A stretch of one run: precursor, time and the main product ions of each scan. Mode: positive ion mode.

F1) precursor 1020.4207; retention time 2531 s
> 25 %: 439.166	383.103	371.103	212.107	184.112	175.112
≤ 25 %: 355.108	270.040	184.074	170.097

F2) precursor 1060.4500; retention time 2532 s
> 25 %: 212.107	184.112	83.050
≤ 25 %: 453.146	383.103	371.104	270.040	242.045	213.111	170.097

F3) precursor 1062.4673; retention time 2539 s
> 25 %: 212.107	184.112
≤ 25 %: 294.112	282.040	270.040	242.045	213.111	186.128	170.097	83.050

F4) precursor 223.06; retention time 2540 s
> 25 %: 149.024
≤ 25 %: 223.064	177.055	150.027	145.065

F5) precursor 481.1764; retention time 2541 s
> 25 %: 383.103	371.103	355.108
≤ 25 %: 439.166	421.155	372.106	370.095	343.107	327.113	69.071

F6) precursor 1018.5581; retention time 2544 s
> 25 %: 184.074	104.108
≤ 25 %: 496.341	478.330	212.108	86.097

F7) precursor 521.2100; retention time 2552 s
> 25 %: 83.050
≤ 25 %: 452.138	435.134	407.139	395.103	250.087	212.107	184.112	184.074	104.107

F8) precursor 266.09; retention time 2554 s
> 25 %: 266.093	249.066
≤ 25 %: 250.070	247.133	225.066	95.086	81.071

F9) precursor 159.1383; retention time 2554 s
> 25 %: 59.050
≤ 25 %: 141.091	117.960	114.092	102.092	100.076	95.086

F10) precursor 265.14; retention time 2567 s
> 25 %: 265.144	249.066	247.133
≤ 25 %: 229.123	225.066	223.112	173.060	161.133	147.044	145.065

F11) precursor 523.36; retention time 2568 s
> 25 %: 184.074
≤ 25 %: 437.150	212.107	185.077	184.112	170.097	86.097	69.071

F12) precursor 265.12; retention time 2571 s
> 25 %: 265.123	249.066	247.133
≤ 25 %: 229.123	223.112	173.060	161.133	147.044	145.065	131.049

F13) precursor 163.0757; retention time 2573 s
> 25 %: 163.076	105.034	89.060	57.071
≤ 25 %: 146.024	145.065	107.071	106.037	83.086	55.055

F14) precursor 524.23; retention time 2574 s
> 25 %: 185.077	184.074
≤ 25 %: 437.149	341.091	212.107	208.076	184.112	175.112	86.097	69.071

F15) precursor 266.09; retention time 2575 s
> 25 %: 266.093	249.066
≤ 25 %: 250.070	247.133	225.066	223.112	173.060	147.044	145.065	131.049

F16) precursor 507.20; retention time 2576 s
> 25 %: 438.158	383.102	371.103	355.108	327.113	69.071
≤ 25 %: 439.165	382.095	372.106	339.086

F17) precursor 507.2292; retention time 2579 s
> 25 %: 438.158	407.150	383.103	371.103	355.107	339.086	327.112	69.071
≤ 25 %: 259.097	189.018

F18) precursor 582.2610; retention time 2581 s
> 25 %: 451.166	437.151	433.156	395.104	383.103	382.096	367.108	355.108	327.113	69.071

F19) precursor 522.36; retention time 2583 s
> 25 %: 184.074
≤ 25 %: 437.151	409.155	399.098	387.098	386.090	341.092	322.107	200.107	69.071

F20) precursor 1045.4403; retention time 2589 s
> 25 %: 455.161	437.150	436.143	409.156	399.098	387.098	371.103	341.092	200.107	184.074

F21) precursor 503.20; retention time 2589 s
> 25 %: 503.197	234.092	224.107	222.092	208.076	194.097	182.097
≤ 25 %: 448.142	196.113	97.065

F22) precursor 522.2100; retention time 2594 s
> 25 %: 437.151	409.155	399.098	387.098	386.090	341.092	322.108	200.107	184.074	69.071

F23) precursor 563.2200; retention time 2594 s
> 25 %: 503.197	83.050
≤ 25 %: 504.201	488.174	448.143	447.136	435.134	434.127	184.074	97.065

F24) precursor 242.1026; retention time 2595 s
> 25 %: 210.076	200.201
≤ 25 %: 225.066	211.080	201.205	123.081	121.102	109.102	95.086	88.076

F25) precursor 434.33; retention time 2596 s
> 25 %: 310.079	309.076	152.071
≤ 25 %: 378.142	377.139	366.142	322.079	147.044	134.060	69.071

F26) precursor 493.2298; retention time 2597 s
> 25 %: 311.139
≤ 25 %: 353.149	312.143	284.128	280.121	279.113	268.134	240.138	200.071	198.128

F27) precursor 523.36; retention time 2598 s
> 25 %: 437.150	409.155	399.098	387.098	341.092	200.107	184.074	144.045	104.108	69.071

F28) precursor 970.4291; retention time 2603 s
> 25 %: 521.208	465.146	463.167	453.145	452.138	435.135	434.127	423.135	407.140	367.107

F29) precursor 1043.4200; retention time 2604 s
> 25 %: 184.074	104.108
≤ 25 %: 522.356	504.346	453.145	452.138	435.135	423.135	407.140	367.108

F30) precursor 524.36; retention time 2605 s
> 25 %: 185.077	184.074	144.045	104.108
≤ 25 %: 341.092	212.107	200.107	145.048	105.111	69.071

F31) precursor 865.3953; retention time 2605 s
> 25 %: 377.139	365.138	309.076
≤ 25 %: 433.203	378.142	366.142	321.076	310.079	184.074	69.071

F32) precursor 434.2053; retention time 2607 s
> 25 %: 377.138	310.079	309.076
≤ 25 %: 378.142	366.142	365.138	322.079	321.076	147.044	69.071

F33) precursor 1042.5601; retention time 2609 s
> 25 %: 435.135	184.074	104.108
≤ 25 %: 522.356	504.346	453.144	452.138	436.138	423.135	407.139

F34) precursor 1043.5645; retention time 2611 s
> 25 %: 184.074	104.108
≤ 25 %: 522.356	504.346	453.144	452.138	436.139	435.135	407.140	86.097

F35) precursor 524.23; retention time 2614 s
> 25 %: 185.077	184.074	144.045	104.107
≤ 25 %: 505.349	212.107	186.078	105.111	86.097	69.071

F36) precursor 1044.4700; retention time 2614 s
> 25 %: 184.074	104.108
≤ 25 %: 522.356	521.208	453.145	452.138	435.135	423.135	407.140	185.077

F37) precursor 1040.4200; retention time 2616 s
> 25 %: 522.211	521.208	503.198	453.145	452.138	435.135	407.140
≤ 25 %: 522.356	423.135	367.108

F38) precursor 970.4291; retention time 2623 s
> 25 %: 521.208	465.147	463.166	453.145	452.137	435.135	434.127	423.135	407.140	367.107

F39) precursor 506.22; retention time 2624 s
> 25 %: 438.158	383.103	371.103	355.108	69.071
≤ 25 %: 439.167	437.150	382.095	327.113	208.076

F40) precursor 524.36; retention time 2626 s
> 25 %: 185.077	184.074	104.108
≤ 25 %: 371.103	212.107	184.112	144.045	105.111	86.097	69.071

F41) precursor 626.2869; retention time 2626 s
> 25 %: 455.125	437.114	435.171	425.113	424.106	423.171	408.111	379.108	367.107	366.100

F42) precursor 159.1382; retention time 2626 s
> 25 %: 59.050
≤ 25 %: 141.091	117.960	114.092	113.060	102.092	100.076	95.086	81.071

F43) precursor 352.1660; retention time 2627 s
> 25 %: 352.165	296.103
≤ 25 %: 297.107	284.103	268.109	123.081	97.065	95.086	74.097	69.071

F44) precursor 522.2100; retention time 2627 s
> 25 %: 184.074	104.108
≤ 25 %: 436.139	435.134	424.139	423.135	407.139	250.087	86.097	69.071

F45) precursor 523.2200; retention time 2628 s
> 25 %: 184.074	104.108
≤ 25 %: 436.139	424.139	212.107	185.077	144.045	105.111	86.097	69.071

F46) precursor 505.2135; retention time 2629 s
> 25 %: 437.150	436.143	419.140	393.124	391.144	381.087	234.092	208.076	182.097	69.071

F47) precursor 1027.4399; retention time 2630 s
> 25 %: 505.214	438.156	437.150	436.143	419.140	383.103	371.103	208.076	184.074	104.108

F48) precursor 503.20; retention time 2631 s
> 25 %: 234.092	224.107	222.092	208.076	182.097
≤ 25 %: 503.198	448.142	250.087	196.113	194.097

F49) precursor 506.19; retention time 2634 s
> 25 %: 437.150	436.142	420.144	419.140	393.124	381.087	371.103	234.092	208.076	69.071

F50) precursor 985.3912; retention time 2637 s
> 25 %: 505.213	449.151	437.150	436.143	419.139	393.123	391.145	381.087	234.091	208.076

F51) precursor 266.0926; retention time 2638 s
> 25 %: 266.093	249.066
≤ 25 %: 250.070	225.066	98.985

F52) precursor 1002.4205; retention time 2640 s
> 25 %: 463.176	445.165	215.070
≤ 25 %: 505.214	437.150	419.139	377.102	255.065	243.065	175.112

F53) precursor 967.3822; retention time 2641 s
> 25 %: 505.214	463.176	445.166	379.191	361.180	255.066	243.065	215.070	175.112
≤ 25 %: 419.140

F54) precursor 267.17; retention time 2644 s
> 25 %: 98.985
≤ 25 %: 250.070	249.066	123.081

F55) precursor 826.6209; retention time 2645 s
> 25 %: 369.279	351.268	323.273
≤ 25 %: 370.282	352.272	341.284	313.216	123.117	95.086	81.071

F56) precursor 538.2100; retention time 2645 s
> 25 %: 103.059	102.056
≤ 25 %: 382.095	366.097	365.092	354.100	338.277	210.056	208.076	184.112

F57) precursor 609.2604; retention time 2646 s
> 25 %: 521.208	505.212	437.115	435.171	424.106	408.112	379.108	367.107	366.100	339.113

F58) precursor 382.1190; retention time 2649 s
> 25 %: 382.119	249.066	134.060	105.034
≤ 25 %: 364.108	338.128	250.070	106.037	95.050

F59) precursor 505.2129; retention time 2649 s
> 25 %: 437.150	436.143	419.140	393.124	391.144	381.087	234.092	208.076	170.060	69.071

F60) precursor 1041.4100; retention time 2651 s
> 25 %: 521.208	463.166	453.145	452.137	435.135	434.127	423.135	419.140	407.140	367.107

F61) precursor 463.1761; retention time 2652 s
> 25 %: 243.065	215.070
≤ 25 %: 379.191	377.102	361.179	333.185	261.076	255.065	187.076	175.112

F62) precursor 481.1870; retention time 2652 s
> 25 %: 243.065	215.070
≤ 25 %: 463.176	379.191	377.102	361.180	333.185	261.076	255.065	175.112

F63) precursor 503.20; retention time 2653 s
> 25 %: 250.087	234.091	224.107	222.092	208.076	182.097
≤ 25 %: 435.134	407.139	196.112	194.097

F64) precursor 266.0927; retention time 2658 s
> 25 %: 266.093	249.066	98.985
≤ 25 %: 250.070	229.195	225.066	189.164	159.117	123.081	95.086

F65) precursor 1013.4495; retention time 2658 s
> 25 %: 439.166	438.158	383.103	371.102	355.107
≤ 25 %: 507.229	451.166	421.155	372.106	327.113

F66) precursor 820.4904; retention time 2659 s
> 25 %: 507.228	451.166	439.166	438.158	383.103	371.103	355.107
≤ 25 %: 421.155	395.103	69.071

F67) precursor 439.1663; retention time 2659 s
> 25 %: 383.103	371.102	327.112
≤ 25 %: 439.165	372.106	370.094	369.087	355.107	343.108	69.071

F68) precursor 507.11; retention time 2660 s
> 25 %: 383.103	371.103	355.108	327.113	69.071
≤ 25 %: 451.166	439.166	438.158	382.095	343.108

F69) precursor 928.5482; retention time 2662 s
> 25 %: 507.229	451.166	439.166	438.158	383.103	371.102	355.107
≤ 25 %: 421.156	395.103	69.071

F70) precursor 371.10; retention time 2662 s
> 25 %: 371.103	352.271	324.277
≤ 25 %: 353.274	343.107	310.225	296.210	288.204	95.085	81.070

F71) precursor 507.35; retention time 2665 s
> 25 %: 383.103	371.102	355.107	327.113	69.071
≤ 25 %: 439.165	438.158	384.106	382.095	372.106

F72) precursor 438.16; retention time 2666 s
> 25 %: 383.103	371.103	370.094	369.087	327.113
≤ 25 %: 438.158	382.094	355.108	343.108	69.071

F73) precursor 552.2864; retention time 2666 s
> 25 %: 383.103	371.102	102.055
≤ 25 %: 451.166	439.165	438.158	355.107	337.274	327.113	69.071

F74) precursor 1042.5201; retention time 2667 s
> 25 %: 507.229	451.167	439.166	438.159	383.103	371.103	355.108	102.056
≤ 25 %: 421.155	327.113

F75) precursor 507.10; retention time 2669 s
> 25 %: 438.158	383.103	371.103	355.107	327.113	69.071
≤ 25 %: 451.166	439.166	382.095	370.095

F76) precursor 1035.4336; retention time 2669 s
> 25 %: 460.140
≤ 25 %: 529.209	473.148	461.145	440.167	405.086	384.106	373.109	372.105	371.101

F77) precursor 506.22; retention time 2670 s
> 25 %: 383.102	371.102	355.107	327.112	69.071
≤ 25 %: 451.166	439.166	438.158	421.155	382.095

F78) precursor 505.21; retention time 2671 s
> 25 %: 451.166	437.150	419.140	208.076	170.060
≤ 25 %: 436.143	409.155	391.145	234.092	182.097

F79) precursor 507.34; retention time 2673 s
> 25 %: 383.103	371.103	355.107	327.112	69.071
≤ 25 %: 439.165	438.158	421.155	382.095	372.106

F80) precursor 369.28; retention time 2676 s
> 25 %: 369.279	351.268	323.273
≤ 25 %: 352.271	287.201	149.133	135.117	107.086	95.086	81.071

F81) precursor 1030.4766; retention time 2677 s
> 25 %: 507.229	451.166	439.166	438.158	383.103	371.102	355.107
≤ 25 %: 465.182	421.155	395.103

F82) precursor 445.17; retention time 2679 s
> 25 %: 215.070
≤ 25 %: 445.165	389.102	377.102	241.050	216.074	123.081	99.045	97.065	95.086

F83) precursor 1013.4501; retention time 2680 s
> 25 %: 439.166	438.158	383.103	371.102	355.107
≤ 25 %: 507.229	451.166	421.155	382.095	327.112

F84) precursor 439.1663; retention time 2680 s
> 25 %: 383.103	371.102	327.113
≤ 25 %: 439.166	372.106	370.093	369.087	355.108	343.107	69.071

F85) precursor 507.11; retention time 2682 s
> 25 %: 383.103	371.103	355.108	327.113	69.071
≤ 25 %: 451.167	439.166	438.159	382.095	370.095

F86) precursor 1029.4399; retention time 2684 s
> 25 %: 507.229	451.166	439.167	438.159	383.103	371.103	355.108
≤ 25 %: 465.182	421.156	395.103

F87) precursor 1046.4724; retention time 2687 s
> 25 %: 454.154	436.143	398.091	386.090	385.082	371.102
≤ 25 %: 439.166	399.098	387.096	383.103

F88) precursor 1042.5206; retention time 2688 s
> 25 %: 507.229	439.166	438.159	383.103	371.103	355.108	102.056
≤ 25 %: 451.166	382.095	337.274

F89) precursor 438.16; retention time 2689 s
> 25 %: 383.103	371.103	369.087	327.113
≤ 25 %: 438.158	421.155	370.094	355.108	343.108	69.071

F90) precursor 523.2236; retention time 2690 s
> 25 %: 386.090	385.082
≤ 25 %: 454.153	436.143	399.097	398.090	387.095	371.102	370.095	341.092

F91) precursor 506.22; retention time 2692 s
> 25 %: 438.158	383.103	371.102	355.107	327.113	69.071
≤ 25 %: 451.166	439.166	421.155	382.095

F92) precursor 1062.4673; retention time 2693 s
> 25 %: 454.153	436.142	398.090	386.090	385.082
≤ 25 %: 455.159	437.149	399.097	387.096	370.094

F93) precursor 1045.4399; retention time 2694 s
> 25 %: 454.153	436.143	398.091	386.090	385.082
≤ 25 %: 437.150	399.098	387.097	371.103	370.095

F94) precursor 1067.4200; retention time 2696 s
> 25 %: 503.197	485.187	476.135	407.065	386.090	234.092	208.076
≤ 25 %: 448.142	447.135	182.097

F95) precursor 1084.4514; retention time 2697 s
> 25 %: 503.198	454.154	436.143	398.091	386.090	385.082	208.076
≤ 25 %: 399.098	387.095	234.092

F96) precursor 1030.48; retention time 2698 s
> 25 %: 507.229	451.166	439.166	438.158	383.103	371.102	355.108
≤ 25 %: 386.090	384.106	372.106

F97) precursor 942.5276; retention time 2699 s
> 25 %: 454.153	436.143	398.090	386.090	385.082
≤ 25 %: 455.160	437.150	399.098	387.097	370.095

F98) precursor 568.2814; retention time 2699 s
> 25 %: 436.143	398.091	386.090	385.083
≤ 25 %: 454.154	437.150	399.097	387.096	370.095	89.060

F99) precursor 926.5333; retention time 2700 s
> 25 %: 507.229	451.166	439.166	438.158	383.103	371.103	355.107
≤ 25 %: 421.155	395.104	69.071

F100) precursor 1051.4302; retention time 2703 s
> 25 %: 507.229	476.135	451.166	439.166	438.158	407.065	383.103	371.102	355.107	208.076

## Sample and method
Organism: Aspergillus terreus
Instrument: Q Exactive
Dataset: FAC-MS A terreus
Tags: FAC-MS
